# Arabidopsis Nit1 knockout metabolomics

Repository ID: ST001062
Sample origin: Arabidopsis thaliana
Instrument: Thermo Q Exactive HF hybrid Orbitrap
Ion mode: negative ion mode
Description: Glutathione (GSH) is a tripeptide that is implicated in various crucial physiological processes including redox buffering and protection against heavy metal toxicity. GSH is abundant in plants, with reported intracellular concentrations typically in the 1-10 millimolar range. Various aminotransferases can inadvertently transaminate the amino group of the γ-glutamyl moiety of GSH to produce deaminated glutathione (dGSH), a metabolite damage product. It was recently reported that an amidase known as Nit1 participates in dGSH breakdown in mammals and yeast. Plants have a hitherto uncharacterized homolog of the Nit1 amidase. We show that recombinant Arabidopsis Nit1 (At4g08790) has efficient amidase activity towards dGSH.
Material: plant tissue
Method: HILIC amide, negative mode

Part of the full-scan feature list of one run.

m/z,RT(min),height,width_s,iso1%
111.008,1.29,4.5e5,3,-
187.860,1.29,3.9e5,7,-
124.039,1.29,3.9e5,2,-
85.028,1.29,3.5e5,2,-
169.050,1.29,3.4e5,3,11
71.013,1.29,3.3e5,2,-
791.497,1.29,1.8e6,2,49
122.035,1.29,9.3e5,1,-
151.039,1.29,6.8e5,2,-
177.999,1.29,6.0e5,2,-
229.035,1.29,5.3e5,2,-
221.045,1.29,4.9e5,2,-
132.867,1.29,3.5e5,3,-
180.015,1.30,2.0e6,2,-
282.066,1.30,1.0e6,2,-
182.045,1.30,7.7e5,6,8
185.009,1.30,4.5e5,6,-
781.468,1.30,3.7e5,2,48
189.857,1.30,2.8e5,6,-
265.012,1.30,2.4e5,2,-
197.807,1.31,1.3e6,7,-
195.810,1.31,1.0e6,7,-
277.075,1.31,9.4e5,2,11
154.998,1.31,6.3e5,2,-
199.805,1.31,6.2e5,7,-
160.841,1.31,6.1e5,7,-
162.838,1.31,5.6e5,7,-
115.002,1.31,4.7e5,3,-
236.096,1.31,4.7e5,2,-
157.050,1.31,3.8e5,2,-
257.819,1.31,3.6e5,5,-
179.038,1.31,3.0e5,2,-
128.982,1.32,3.4e6,3,-
224.953,1.32,3.0e6,2,4
209.990,1.32,7.8e5,2,-
93.033,1.32,7.0e5,2,-
252.900,1.32,6.4e5,2,-
80.946,1.32,3.7e5,2,-
142.980,1.32,3.3e5,2,-
165.999,1.33,1.4e6,2,-
225.113,1.33,5.7e5,3,16
201.113,1.33,3.4e5,2,-
228.160,1.33,2.9e5,2,-
152.034,1.33,2.7e5,2,-
242.976,1.33,2.6e5,3,-
126.952,1.33,2.1e6,2,-
495.076,1.33,6.8e5,2,20
508.996,1.33,3.2e5,2,-
165.018,1.34,4.1e6,2,7
381.083,1.34,3.0e6,2,21
427.088,1.34,2.5e6,2,19
444.079,1.34,1.8e6,2,19
419.057,1.34,1.4e6,2,18
193.014,1.34,4.7e5,2,-
198.113,1.34,4.6e5,2,-
199.097,1.34,3.6e5,2,-
134.894,1.34,3.2e5,8,-
281.067,1.34,2.9e5,2,-
263.060,1.34,2.8e5,1,-
321.062,1.34,2.5e5,3,-
181.014,1.34,2.5e5,6,-
121.028,1.34,2.5e5,3,-
187.097,1.35,2.4e6,2,-
128.034,1.35,2.3e6,17,-
243.054,1.35,1.8e6,2,-
319.086,1.35,1.8e6,1,-
198.055,1.35,1.3e6,2,-
215.058,1.35,1.2e6,2,-
242.046,1.35,1.2e6,2,-
316.083,1.35,1.2e6,2,-
234.077,1.35,9.4e5,2,-
216.066,1.35,8.6e5,2,-
214.051,1.35,7.0e5,2,-
303.075,1.35,6.8e5,2,-
320.078,1.35,6.3e5,2,-
289.020,1.35,5.9e5,2,-
258.077,1.35,5.2e5,2,-
170.060,1.35,4.4e5,2,-
125.035,1.35,4.0e5,2,-
291.091,1.35,3.1e5,3,-
174.016,1.35,2.9e5,2,-
279.091,1.36,4.0e6,2,11
177.040,1.36,2.2e6,2,-
190.054,1.36,1.2e6,2,9
173.081,1.36,5.3e5,2,-
139.006,1.36,5.2e5,2,-
117.018,1.36,5.0e5,1,-
166.050,1.36,3.8e5,2,-
155.034,1.36,3.6e5,2,-
159.065,1.36,3.2e5,2,-
96.959,1.36,3.2e5,3,-
95.951,1.36,2.9e5,2,-
186.113,1.36,4.2e6,2,10
283.982,1.36,3.4e6,1,-
84.950,1.36,2.3e6,2,-
285.979,1.36,1.1e6,1,-
240.019,1.36,1.0e6,1,-
72.992,1.36,9.3e5,2,-
281.107,1.36,7.4e5,2,-
313.057,1.36,6.7e5,1,-
154.998,1.36,4.9e5,2,-
267.091,1.36,3.0e5,2,-
173.008,1.37,3.3e6,2,8
200.020,1.37,2.8e6,2,-
288.999,1.37,2.0e6,2,-
116.049,1.37,1.7e6,2,9
187.024,1.37,1.7e6,2,10
207.012,1.37,1.4e6,1,-
99.008,1.37,1.2e6,2,-
263.090,1.37,9.9e5,1,-
157.013,1.37,8.6e5,2,-
314.013,1.37,7.3e5,3,-
111.008,1.37,6.0e5,2,-
297.138,1.37,5.9e5,2,-
145.013,1.37,5.5e5,4,-
142.998,1.37,4.6e5,2,-
393.986,1.37,3.6e5,1,-
286.072,1.37,3.1e5,2,-
261.980,1.37,2.8e5,1,-
217.062,1.37,2.7e5,2,-
253.047,1.37,2.6e5,2,-
290.995,1.37,2.5e5,2,-
210.008,1.38,2.1e6,2,-
389.125,1.38,2.0e6,2,22
388.044,1.38,1.8e6,2,-
419.076,1.38,1.7e6,2,-
429.104,1.38,1.7e6,2,-
446.094,1.38,1.4e6,1,-
419.135,1.38,1.3e6,2,21
373.021,1.38,1.1e6,2,-
95.024,1.38,1.0e6,1,-
383.099,1.38,1.0e6,2,-
299.041,1.38,9.5e5,1,-
172.097,1.38,6.2e5,2,-
390.041,1.38,5.9e5,2,-
281.140,1.38,3.7e5,1,-
346.002,1.38,2.8e5,2,-
128.982,1.39,3.8e6,3,4
274.984,1.39,1.8e6,2,-
207.051,1.39,1.7e6,2,7
144.029,1.39,9.4e5,4,6
84.950,1.39,8.3e5,4,-
257.067,1.39,7.2e5,3,-
116.927,1.39,5.8e5,6,-
621.438,1.39,5.5e5,1,-
143.034,1.39,4.9e5,2,-
101.023,1.39,4.5e5,2,-
84.008,1.39,3.9e5,4,-
345.026,1.39,3.8e5,1,-
251.041,1.39,3.6e5,2,-
197.022,1.39,3.4e5,3,-
100.987,1.39,2.7e5,3,-
245.030,1.39,2.3e6,2,10
91.002,1.39,1.8e6,38,-
308.026,1.39,1.2e6,2,9
187.860,1.39,1.1e6,3,-
197.807,1.39,1.1e6,2,-
195.810,1.39,1.0e6,2,-
160.841,1.39,9.6e5,5,-
162.838,1.39,9.0e5,6,-
189.857,1.39,6.5e5,3,-
204.051,1.39,6.1e5,3,-
190.928,1.39,6.0e5,34,-
146.938,1.39,5.3e5,9,-
199.805,1.39,5.2e5,2,-
214.880,1.39,5.2e5,2,-
146.965,1.39,4.1e5,3,-
164.835,1.39,2.8e5,6,-
308.063,1.40,8.2e5,2,-
281.044,1.40,5.6e5,2,-
190.062,1.40,3.1e5,2,-
654.169,1.41,7.3e5,3,33
254.982,1.42,2.3e6,7,7
320.062,1.42,1.0e6,5,-
231.932,1.42,8.6e5,37,-
161.045,1.42,6.7e5,4,8
418.100,1.42,5.5e5,4,17
65.686,1.42,3.8e5,4,-
745.503,1.42,3.0e5,8,40
187.941,1.42,2.5e5,21,-
101.023,1.43,2.0e6,3,4
111.008,1.43,1.2e6,2,7
73.028,1.43,9.0e5,2,-
98.024,1.44,1.2e6,2,6
293.044,1.44,1.1e6,4,-
743.488,1.44,6.5e5,10,47
281.007,1.44,5.7e5,3,10
391.081,1.44,4.7e5,3,18
164.995,1.44,3.3e5,2,-
226.996,1.44,3.2e5,14,-
253.884,1.44,2.9e5,2,-
87.007,1.44,2.8e5,4,-
133.013,1.44,2.7e5,13,-
401.109,1.44,2.6e5,4,19
165.022,1.45,8.0e5,3,5
115.920,1.45,6.3e5,3,-
295.040,1.45,3.5e5,4,12
98.024,1.46,7.2e5,2,10
73.028,1.46,3.2e5,3,-
236.005,1.46,2.5e5,11,-
116.927,1.46,7.7e5,12,-
101.933,1.46,3.1e5,3,-
142.998,1.47,1.8e6,4,6
173.008,1.47,1.5e6,4,7
277.123,1.47,9.8e5,4,11
101.023,1.47,6.4e5,7,-
340.119,1.47,5.2e5,4,11
99.008,1.47,4.2e5,5,7
251.992,1.47,3.4e5,4,-
216.015,1.47,3.0e5,4,-
112.987,1.47,2.9e5,4,-
115.920,1.48,7.3e5,4,-
313.100,1.48,6.4e5,4,15
113.023,1.48,5.0e5,3,6
82.953,1.49,1.0e6,2,-
144.922,1.49,8.4e5,6,-
111.044,1.50,3.5e6,1,8
100.932,1.50,2.9e6,14,-
239.031,1.50,6.4e5,4,12
255.822,1.50,4.8e5,14,-
208.985,1.50,3.7e5,13,12
329.052,1.50,3.5e5,3,14
101.933,1.50,3.4e5,3,-
138.055,1.50,3.2e5,5,-
134.894,1.50,2.6e5,9,-
61.987,1.50,3.1e6,10,-
741.473,1.50,7.0e5,15,45
224.953,1.50,5.3e5,4,5
257.819,1.50,4.5e5,14,-
126.952,1.51,3.7e5,4,-
61.987,1.52,2.9e6,2,-
115.920,1.53,6.2e5,9,-
101.933,1.53,2.8e5,8,-
178.036,1.54,3.3e6,3,6
82.953,1.54,1.9e6,4,-
129.018,1.54,9.3e5,3,-
137.023,1.55,9.8e5,4,8
84.950,1.55,7.5e5,5,-
99.044,1.55,7.1e5,2,4
144.044,1.55,6.9e5,3,-
143.034,1.55,5.0e5,3,7
145.050,1.57,6.2e5,3,7
139.050,1.58,9.2e5,2,6
173.020,1.58,6.1e5,4,6
210.008,1.58,4.6e5,4,6
99.044,1.58,3.3e5,2,-
161.045,1.59,8.9e5,3,7
197.022,1.59,2.9e5,3,-
127.003,1.60,3.5e5,7,-
164.020,1.61,9.0e5,3,-
72.992,1.61,7.1e5,3,-
101.023,1.61,5.8e5,4,-
100.003,1.61,4.9e5,3,-
315.030,1.62,3.3e5,3,34
184.061,1.63,2.9e6,3,9
84.950,1.63,1.7e6,8,-
83.024,1.63,8.9e5,7,3
226.003,1.63,7.5e5,4,6
186.113,1.63,5.9e5,21,-
89.023,1.63,3.5e5,14,-
283.982,1.63,2.5e5,5,-
133.013,1.63,3.2e5,5,-
82.953,1.64,4.0e6,5,-
115.003,1.65,4.2e6,14,5
129.018,1.65,2.0e6,8,-
71.013,1.65,7.7e5,9,3
101.023,1.65,5.5e5,6,-
134.864,1.66,3.4e6,1,-
73.028,1.67,5.7e5,2,-
61.987,1.67,2.9e6,4,-
136.862,1.67,2.3e6,2,-
232.764,1.67,8.6e5,2,-
169.833,1.67,8.3e5,3,-
167.836,1.67,7.3e5,3,-
98.906,1.67,7.3e5,2,-
234.761,1.67,5.9e5,2,-
180.923,1.67,5.6e5,2,-
155.873,1.67,5.5e5,3,-
230.766,1.67,5.3e5,2,-
171.831,1.67,4.1e5,3,-
155.034,1.67,4.1e5,5,8
182.921,1.67,3.8e5,2,-
127.003,1.67,3.7e5,3,-
108.934,1.67,3.6e5,2,-
138.859,1.67,3.5e5,3,-
157.871,1.67,3.1e5,3,-
124.039,1.67,2.7e5,7,-
175.024,1.68,1.5e6,7,7
159.065,1.68,1.0e6,2,7
196.025,1.69,1.0e6,3,8
267.028,1.71,5.8e5,6,11
101.023,1.71,3.9e5,1,-
137.035,1.72,2.0e6,6,6
288.055,1.72,3.5e5,4,14
211.988,1.72,3.1e5,4,-
165.030,1.72,2.8e5,3,-
61.987,1.73,3.2e6,1,-
207.051,1.73,1.4e6,4,8
116.927,1.74,5.6e5,6,-
115.920,1.74,5.1e5,10,-
71.013,1.75,6.9e5,7,-
171.011,1.75,4.3e5,7,8
197.807,1.76,1.1e6,29,-
195.810,1.76,8.6e5,29,-
297.138,1.76,8.3e5,10,13
144.922,1.76,5.8e5,12,-
101.023,1.76,4.5e5,7,-
127.003,1.76,3.4e5,5,-
187.061,1.76,2.4e5,3,9
320.078,1.76,6.4e5,5,15
199.805,1.76,5.5e5,30,-
260.057,1.76,3.1e5,4,16
179.055,1.76,3.1e5,8,7
389.125,1.80,3.1e5,6,24
323.135,1.81,3.4e5,4,17
171.066,1.81,3.1e5,4,7
61.987,1.81,4.0e6,6,-
129.018,1.81,1.3e6,7,-
116.927,1.82,5.5e5,4,-
237.062,1.83,3.1e6,11,8
227.033,1.83,2.4e6,11,9
191.056,1.83,1.2e6,8,-
142.998,1.83,4.2e5,13,-
208.985,1.83,4.1e5,14,7
129.018,1.85,1.4e6,3,-
159.029,1.85,1.2e6,8,7
257.819,1.85,5.8e5,14,-
255.822,1.85,5.7e5,14,-
99.008,1.85,5.4e5,14,5
127.003,1.85,4.8e5,9,6
223.036,1.85,4.6e5,6,11
111.008,1.85,4.6e5,9,-
197.022,1.85,3.9e5,13,9
110.957,1.85,2.9e5,7,-
128.958,1.85,2.5e5,7,-
110.975,1.86,6.1e5,2,-
162.838,1.89,7.6e5,13,-
165.018,1.89,5.5e5,7,10
144.922,1.89,4.8e5,13,-
116.927,1.89,4.7e5,8,-
166.050,1.89,4.3e5,11,9
175.024,1.89,1.7e6,6,6
161.045,1.89,7.7e5,10,8
141.018,1.89,3.3e5,9,7
551.178,1.89,2.5e5,8,32
110.975,1.90,1.5e6,2,-
89.023,1.90,3.4e5,17,-
183.006,1.91,3.1e6,3,5
101.023,1.91,4.0e5,11,-
147.029,1.92,3.3e6,4,6
187.860,1.94,1.2e6,3,-
189.857,1.94,7.0e5,3,-
415.198,1.94,7.1e5,3,24
214.880,1.95,2.5e6,3,3
168.886,1.95,3.9e5,4,-
224.827,1.95,3.1e5,3,-
222.830,1.95,2.8e5,3,-
193.035,1.96,3.4e6,7,7
309.119,1.96,2.2e6,4,13
432.188,1.96,9.1e5,3,20
294.047,1.96,6.6e5,5,9
236.005,1.96,5.8e5,14,-
248.922,1.96,5.4e5,10,-
221.874,1.96,4.9e5,7,-
134.894,1.96,4.3e5,10,-
223.872,1.96,3.1e5,6,-
326.109,1.98,2.3e6,4,12
364.115,1.99,3.1e6,4,16
301.120,1.99,1.4e6,5,16
210.025,2.00,1.9e6,8,6
91.002,2.00,1.7e6,6,-
63.991,2.00,1.6e6,3,-
100.932,2.00,1.1e6,4,-
460.074,2.01,2.9e5,5,-
63.991,2.03,2.7e6,2,-
852.259,2.04,1.8e6,7,45
145.050,2.04,7.4e5,3,-
375.036,2.04,3.1e5,5,-
191.019,2.04,3.0e5,8,-
241.893,2.04,2.6e5,3,-
463.146,2.05,2.3e6,6,-
91.002,2.06,1.6e6,19,-
360.094,2.08,1.0e6,4,8
464.149,2.08,5.3e5,5,-
250.892,2.08,1.4e6,10,-
151.006,2.08,4.4e5,3,-
299.893,2.08,4.1e5,7,-
103.919,2.08,3.1e5,9,-
62.250,2.09,2.5e5,7,-
155.873,2.10,3.4e5,18,-
163.881,2.10,2.7e5,5,-
61.726,2.11,2.6e5,4,-
433.191,2.11,1.1e6,5,-
62.582,2.11,3.7e5,1,-
369.094,2.11,3.0e5,3,-
120.034,2.11,2.9e5,6,-
345.021,2.11,2.6e5,3,-
362.073,2.11,2.5e5,5,-
248.894,2.12,2.8e6,11,-
254.015,2.12,6.7e5,2,-
